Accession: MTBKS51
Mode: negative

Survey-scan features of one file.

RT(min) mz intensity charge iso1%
2.05 1314.390 1.8e1 - -
2.05 1241.354 1.5e1 - -
2.05 926.774 1.1e1 - -
2.05 104.932 4.7e0 - -
2.06 306.073 1.7e1 - -
2.06 145.930 1.1e1 - -
2.06 178.983 6.1e0 - -
2.06 117.932 6.1e0 - -
2.08 565.048 2.4e1 - -
2.08 1547.491 1.1e1 - -
2.08 132.871 5.1e0 - -
2.09 1079.326 4.4e1 - -
2.09 156.889 9.1e0 - -
2.10 1079.810 1.8e1 - -
2.10 1619.504 1.3e1 - -
2.10 1466.431 1.3e1 1 115
2.10 1241.425 1.1e1 - -
2.10 1255.384 1.0e1 - -
2.10 160.896 6.4e0 - -
2.11 1385.455 3.1e1 - -
2.11 161.049 2.8e1 - -
2.11 1233.349 1.0e1 - -
2.11 1234.403 7.1e0 - -
2.11 1926.552 7.1e0 - -
2.11 164.904 6.1e0 - -
2.12 113.025 1.7e1 - -
2.13 183.018 1.7e1 - -
2.13 103.920 1.7e1 - -
2.14 1385.930 1.5e1 - -
2.14 1538.461 8.1e0 - -
2.14 1693.593 6.1e0 - -
2.14 1548.504 5.1e0 - -
2.15 376.046 2.2e1 - -
2.15 926.269 9.1e0 - -
2.16 409.121 1.8e1 - -
2.16 115.920 5.1e0 - -
2.17 161.893 5.1e0 - -
2.18 161.044 2.6e1 - -
2.18 1691.520 1.4e1 - -
2.18 440.055 9.1e0 - -
2.18 1773.033 5.1e0 - -
2.22 303.079 5.3e1 - -
2.22 521.179 4.0e1 - -
2.22 101.028 8.1e0 - -
2.23 152.901 1.0e1 - -
2.23 162.893 9.1e0 - -
2.23 1561.503 5.1e0 - -
2.24 500.144 4.5e1 - -
2.24 629.173 2.5e1 - -
2.24 162.986 9.1e0 - -
2.27 1167.870 8.1e0 - -
2.27 145.932 6.1e0 - -
2.30 446.025 2.0e1 - -
2.30 103.924 1.5e1 - -
2.30 1256.416 1.2e1 - -
2.30 134.992 5.1e0 - -
2.30 378.025 4.4e0 - -
2.31 1867.603 5.1e0 - -
2.32 1086.812 9.1e0 - -
2.32 606.081 6.1e0 - -
2.33 113.025 1.2e1 - -
2.33 558.091 1.1e1 - -
2.34 102.951 2.2e1 - -
2.35 576.069 8.1e0 - -
2.36 592.045 2.7e1 - -
2.36 1093.340 5.1e0 - -
2.37 173.877 5.1e0 - -
2.38 348.093 4.2e1 - -
2.38 504.131 7.1e0 - -
2.38 183.021 1.5e1 - -
2.38 104.927 5.1e0 - -
2.39 112.990 7.2e0 - -
2.41 190.927 6.1e0 - -
2.42 137.011 4.9e1 - -
2.43 385.120 2.6e1 - -
2.43 128.927 4.1e0 - -
2.44 115.921 5.8e0 - -
2.44 342.101 2.2e1 - -
2.44 566.050 7.1e0 - -
2.45 162.989 1.2e1 - -
2.46 401.994 6.5e1 - -
2.46 101.025 2.0e1 - -
2.47 356.991 2.4e1 - -
2.48 1327.918 6.1e0 - -
2.48 159.900 5.1e0 - -
2.49 151.926 4.1e0 - -
2.50 103.923 1.6e1 - -
2.50 535.072 8.4e0 - -
2.50 112.991 6.1e0 - -
2.51 160.895 7.4e0 - -
2.52 385.115 1.9e1 - -
2.54 432.008 5.3e1 - -
2.54 161.049 8.3e0 - -
2.54 113.026 5.1e0 - -
2.55 376.050 1.7e1 - -
2.55 183.020 1.8e1 - -
2.55 376.041 1.6e1 - -
2.56 164.077 6.4e1 - -
2.56 137.009 4.7e1 - -
2.56 147.046 4.4e1 - -
2.57 164.073 4.4e1 - -
2.58 152.897 1.5e1 - -
2.59 474.929 7.1e0 - -
2.59 162.897 7.1e0 - -
2.60 495.043 1.2e1 - -
2.60 460.942 4.1e0 - -
2.60 115.924 7.7e0 - -
2.62 178.978 9.1e0 - -
2.66 114.057 3.1e1 - -
2.66 167.035 2.3e1 - -
2.66 341.099 2.0e1 - -
2.67 101.026 8.1e0 - -
2.69 115.919 4.1e0 - -
2.70 116.930 2.3e1 - -
2.71 833.287 4.1e1 - -
2.71 162.894 7.1e0 - -
2.74 380.164 2.9e1 - -
2.74 118.996 9.1e0 - -
2.74 115.922 5.1e0 - -
2.75 173.876 9.1e0 - -
2.75 422.007 7.1e0 - -
2.76 768.170 2.9e1 - -
2.77 183.016 1.5e1 - -
2.77 138.058 4.9e1 - -
2.77 768.155 3.0e1 - -
2.80 339.117 3.6e1 - -
2.80 103.923 1.3e1 - -
2.80 315.115 1.2e1 - -
2.81 174.883 6.5e0 - -
2.83 410.059 1.9e1 - -
2.83 112.990 8.1e0 - -
2.83 145.932 6.1e0 - -
2.83 162.896 5.1e0 - -
2.85 385.942 1.6e1 - -
2.87 197.050 6.2e1 - -
2.87 359.102 4.3e1 - -
2.89 173.875 1.5e1 - -
2.89 102.950 1.4e1 - -
2.91 593.171 6.4e1 1 35
2.91 134.988 9.7e0 - -
2.92 100.938 7.1e0 - -
2.93 371.111 5.1e0 - -
2.93 190.928 1.7e1 - -
2.93 206.975 1.3e1 - -
2.93 162.982 1.2e1 - -
2.95 1297.488 7.1e0 - -
2.96 102.949 2.3e1 - -
2.96 568.089 1.4e1 - -
2.96 112.983 6.1e0 - -
2.97 781.129 1.8e1 - -
2.97 178.986 7.1e0 - -
2.97 115.922 6.1e0 - -
2.98 611.165 5.1e0 - -
2.99 472.150 2.1e1 - -
2.99 260.002 3.6e1 - -
2.99 432.006 3.4e1 - -
2.99 117.936 1.3e1 - -
3.00 116.933 2.0e1 - -
3.00 219.005 9.6e0 - -
3.01 137.012 4.9e1 - -
3.03 517.162 3.1e1 - -
3.03 429.145 2.7e1 - -
3.03 112.993 5.1e0 - -
3.05 134.991 1.4e1 - -
3.06 115.920 7.1e0 - -
3.06 464.197 6.8e0 - -
3.07 101.937 5.1e0 - -
3.08 173.876 1.4e1 - -
3.10 478.095 9.1e0 - -
3.10 146.937 1.2e1 - -
3.10 145.938 9.1e0 - -
3.10 178.845 6.1e0 - -
3.12 1297.457 1.7e1 - -
3.12 159.896 8.8e0 - -
3.14 437.052 5.3e1 - -
3.15 229.018 7.1e0 - -
3.15 412.020 3.0e1 - -
3.16 377.059 5.9e1 - -
3.16 476.975 1.9e1 - -
3.17 654.162 2.2e1 - -
3.17 119.038 1.0e1 - -
3.18 407.097 8.4e0 - -
3.19 162.985 1.5e1 - -
3.19 115.922 1.0e1 - -
3.20 373.042 3.4e1 - -
3.20 500.061 2.8e1 - -
3.20 383.988 8.0e0 - -
3.21 153.021 6.1e1 - -
3.21 372.107 3.4e1 - -
3.21 287.072 3.1e1 - -
3.21 471.114 2.0e1 - -
3.21 500.907 1.3e1 - -
3.21 108.020 1.1e1 - -
3.22 433.967 7.1e0 - -
3.23 191.038 2.6e1 - -
3.23 565.037 1.3e1 - -
3.25 209.054 2.0e1 - -
3.25 206.983 9.6e0 - -
3.26 115.924 8.1e0 - -
3.27 137.010 5.6e1 - -
3.27 103.925 1.4e1 - -
3.28 727.174 8.1e0 - -
3.28 1049.344 6.7e0 - -
3.29 179.059 9.8e0 - -
3.30 162.985 1.1e1 - -
3.30 112.998 4.1e0 - -
3.31 767.156 4.9e1 - -
3.31 162.982 1.1e1 - -
3.31 174.883 7.1e0 - -
3.34 784.152 5.0e1 - -
3.34 785.167 2.1e1 - -
3.34 654.153 1.4e1 - -
3.37 209.049 3.8e1 - -
3.39 1042.139 5.8e1 - -
3.39 534.080 4.9e1 - -
3.39 594.030 4.6e1 - -
3.40 248.849 6.4e1 - -
3.40 574.065 5.8e1 - -
3.41 998.079 3.0e1 - -
3.41 450.858 2.8e1 - -
3.41 511.040 1.6e1 - -
3.41 332.010 1.5e1 - -
3.42 449.864 5.2e1 - -
3.42 152.899 4.2e1 - -
3.42 461.047 3.2e1 - -
3.42 934.073 3.2e1 - -
3.42 952.022 2.4e1 - -
3.42 247.839 2.2e1 - -
3.42 115.924 1.3e1 - -
3.42 517.990 5.9e1 - -
3.42 445.041 5.7e1 - -
3.42 935.084 4.4e1 - -
3.42 345.919 3.9e1 - -
3.42 721.005 3.8e1 - -
3.43 597.936 4.1e1 - -
3.43 517.029 3.8e1 - -
3.43 116.930 3.3e1 - -
3.43 375.146 3.0e1 - -
3.43 502.979 2.7e1 - -
3.44 417.110 3.3e1 - -
3.45 531.042 3.0e1 - -
3.48 903.260 2.1e1 - -
3.48 183.021 1.9e1 - -
3.48 902.284 6.2e1 - -
3.49 103.922 1.5e1 - -
3.49 482.052 1.0e1 - -
3.50 160.045 5.9e1 - -
3.50 267.091 2.4e1 - -
3.50 146.938 1.3e1 - -
3.51 1056.851 6.1e0 - -
3.53 1216.422 1.6e1 1 103
3.53 102.950 2.4e1 - -
3.53 429.145 1.5e1 - -
3.54 1216.901 1.6e1 - -
3.55 624.145 3.6e1 - -
3.56 146.942 1.6e1 - -
3.56 100.939 4.1e0 - -
3.57 1216.402 1.3e1 2 92
3.57 134.992 1.0e1 - -
3.57 565.053 5.1e0 - -
3.57 679.037 5.1e0 - -
3.58 145.931 8.1e0 - -
3.59 455.106 3.5e1 - -
3.59 1376.477 1.5e1 1 71
3.60 351.126 1.7e1 - -
3.61 784.146 2.8e1 - -
3.61 118.995 9.8e0 - -
3.61 456.120 8.1e0 - -
3.61 909.296 7.1e0 - -
3.61 114.951 4.1e0 - -
3.62 449.063 1.3e1 - -
3.62 611.173 8.1e0 - -
3.64 145.938 8.1e0 - -
3.64 1224.439 8.1e0 - -
3.64 1537.022 1.2e1 - -
3.64 162.983 1.2e1 - -
3.64 1537.519 1.1e1 - -
3.67 112.989 1.1e1 - -
3.67 209.047 7.1e0 - -
3.69 206.973 1.5e1 - -
3.69 796.138 8.1e0 - -
3.70 1698.084 1.2e1 - -
3.70 218.872 6.1e0 - -
3.70 247.067 4.4e1 - -
3.70 1223.936 5.1e0 - -
3.72 510.099 3.7e1 - -
3.73 623.171 1.2e1 - -
3.74 743.232 2.2e1 - -
3.74 885.309 7.1e0 - -
3.74 843.124 7.1e0 - -
3.74 161.898 4.1e0 - -
3.75 501.125 6.3e1 - -
3.75 793.132 3.7e1 - -
3.75 593.170 2.0e1 - -
3.75 869.174 1.7e1 - -
3.75 781.225 7.1e0 - -
3.75 792.106 3.1e1 - -
3.75 733.286 2.1e1 - -
3.75 785.176 1.0e1 - -
3.76 161.050 3.2e1 - -
3.76 101.027 2.6e1 - -
3.76 1138.212 2.2e1 - -
3.76 229.025 5.2e0 - -
3.77 784.145 2.0e1 - -
3.77 113.027 1.1e1 - -
3.78 115.921 8.7e0 - -
3.79 371.103 4.6e1 - -
3.79 103.923 1.1e1 - -
3.79 146.938 1.0e1 - -
3.80 285.134 1.6e1 - -
3.80 159.897 6.1e0 - -
3.83 646.966 3.4e1 - -
3.83 969.058 2.5e1 - -
3.83 474.097 2.1e1 - -
3.83 584.963 1.4e1 - -
3.84 841.202 6.3e1 1 76
3.84 427.110 5.2e1 - -
3.84 529.038 5.1e1 - -
3.84 796.196 4.5e1 - -
3.84 439.042 4.3e1 - -
3.84 809.206 3.9e1 - -
3.84 1310.224 3.1e1 - -
3.84 527.032 2.9e1 - -
3.84 433.109 2.8e1 - -
3.84 305.976 2.8e1 - -
3.84 520.006 2.7e1 - -
3.84 537.024 2.3e1 - -
3.84 838.136 2.2e1 - -
3.84 455.103 2.0e1 - -
3.84 521.023 1.7e1 - -
3.85 502.070 6.4e1 - -
3.85 861.148 5.4e1 - -
3.85 367.106 5.3e1 - -
3.85 326.105 3.9e1 - -
3.85 972.100 3.1e1 - -
3.85 486.044 3.1e1 - -
3.85 878.118 2.0e1 - -
3.86 526.044 5.8e1 - -
3.86 896.099 2.1e1 - -
3.86 536.007 3.5e1 - -
3.86 511.975 2.8e1 - -
3.86 651.101 1.6e1 - -
3.86 555.976 1.2e1 - -
3.87 492.100 3.9e1 - -
3.87 115.925 1.1e1 - -
3.88 419.138 5.2e1 - -
3.88 134.989 1.1e1 - -
3.90 537.205 3.6e1 - -
3.90 145.937 8.1e0 - -
3.91 332.013 1.1e1 - -
3.91 162.979 7.1e0 - -
3.92 206.976 1.3e1 - -
3.92 448.050 8.1e0 - -
3.93 534.985 1.3e1 - -
3.95 494.074 3.8e1 - -
3.95 783.252 1.2e1 - -
3.95 103.923 1.1e1 - -
3.95 311.926 1.1e1 - -
3.96 605.092 5.2e1 - -
3.97 651.108 5.0e1 - -
3.97 355.113 3.1e1 - -
3.97 875.147 1.7e1 - -
3.97 295.081 1.3e1 - -
3.97 162.989 1.2e1 - -
3.98 190.029 6.1e1 - -
3.98 873.165 5.6e1 - -
3.98 164.051 4.8e1 - -
3.98 549.092 4.7e1 - -
3.98 221.085 1.6e1 - -
3.98 438.039 1.4e1 - -
3.99 853.174 6.2e1 - -
3.99 357.141 4.3e1 - -
3.99 530.036 4.1e1 - -
3.99 265.073 3.5e1 - -
3.99 325.096 3.0e1 - -
3.99 857.139 2.5e1 - -
3.99 428.012 2.2e1 - -
3.99 473.083 1.7e1 - -
3.99 847.098 8.1e0 - -
3.99 504.054 7.1e0 - -
4.00 874.136 2.8e1 - -
4.00 844.089 2.0e1 - -
4.00 447.070 1.6e1 - -
4.00 112.990 6.5e0 - -
4.01 115.921 1.2e1 - -
4.02 668.201 4.7e1 - -
4.02 769.221 3.7e1 - -
4.02 102.951 2.5e1 - -
4.02 101.026 1.3e1 - -
4.03 153.095 4.6e1 - -
4.03 925.332 2.9e1 - -
4.03 530.112 2.4e1 - -
4.03 165.911 5.1e0 - -
4.03 161.050 4.4e1 - -
4.03 473.172 3.5e1 - -
4.03 604.102 3.3e1 - -
4.03 468.122 7.1e0 - -
4.04 469.023 1.7e1 - -
4.05 1103.389 4.1e0 - -
4.07 717.277 2.7e1 - -
